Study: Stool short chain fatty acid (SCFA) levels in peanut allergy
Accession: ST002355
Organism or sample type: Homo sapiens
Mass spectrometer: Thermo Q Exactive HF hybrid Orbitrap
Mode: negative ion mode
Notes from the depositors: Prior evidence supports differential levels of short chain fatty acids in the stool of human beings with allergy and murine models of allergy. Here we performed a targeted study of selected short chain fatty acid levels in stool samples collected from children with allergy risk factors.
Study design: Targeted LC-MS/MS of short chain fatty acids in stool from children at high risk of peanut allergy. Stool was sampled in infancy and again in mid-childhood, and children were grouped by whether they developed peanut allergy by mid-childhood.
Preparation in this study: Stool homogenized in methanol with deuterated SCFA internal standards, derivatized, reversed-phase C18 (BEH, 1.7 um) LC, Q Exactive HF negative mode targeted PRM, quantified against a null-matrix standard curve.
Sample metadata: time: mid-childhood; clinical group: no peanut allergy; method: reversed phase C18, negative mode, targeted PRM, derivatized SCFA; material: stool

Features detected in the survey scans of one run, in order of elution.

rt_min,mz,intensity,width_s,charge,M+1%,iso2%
10.67,297.047,4.8e3,2,-,-,-
10.67,214.879,4.4e3,17,-,-,-
10.67,234.934,4.0e3,1,-,-,-
10.67,322.894,3.8e3,13,-,-,-
10.67,280.044,1.4e4,3,-,-,-
10.67,285.102,9.9e3,3,-,-,-
10.67,382.136,7.4e3,3,-,-,-
10.67,186.914,5.4e3,21,-,-,-
10.67,339.182,4.4e3,3,-,-,-
10.68,382.993,1.9e4,3,-,-,-
10.68,330.110,1.6e4,3,-,-,-
10.68,298.097,9.7e3,3,-,-,-
10.68,325.116,7.3e3,3,-,-,-
10.68,402.040,7.1e3,3,-,-,-
10.68,449.120,6.9e3,3,-,-,-
10.68,232.764,5.6e3,9,-,-,-
10.68,359.011,5.0e3,1,-,-,-
10.68,236.104,4.9e3,11,-,-,-
10.68,384.990,3.9e3,1,-,-,-
10.68,376.113,2.1e4,3,1,20,-
10.68,196.947,1.2e4,4,-,-,-
10.68,325.081,7.8e3,4,-,-,-
10.69,352.092,2.0e4,3,-,-,-
10.69,230.766,4.8e3,6,-,-,-
10.69,294.986,4.3e3,5,-,-,-
10.69,342.825,4.0e3,2,-,-,-
10.69,240.911,3.8e3,3,-,-,-
10.69,297.063,7.1e3,4,-,-,-
10.69,157.871,5.3e3,2,-,-,-
10.69,323.082,3.7e3,2,-,-,-
10.69,309.171,2.5e4,4,1,18,-
10.69,466.875,4.6e3,6,-,-,-
10.69,187.934,4.3e3,8,-,-,-
10.69,180.923,4.3e3,12,-,-,-
10.69,305.918,4.3e3,5,-,-,-
10.69,355.862,4.2e3,3,-,-,-
10.69,187.888,3.8e3,3,-,-,-
10.70,260.183,5.3e3,2,-,-,-
10.70,164.046,4.6e3,6,-,-,-
10.70,213.914,4.0e3,6,-,-,-
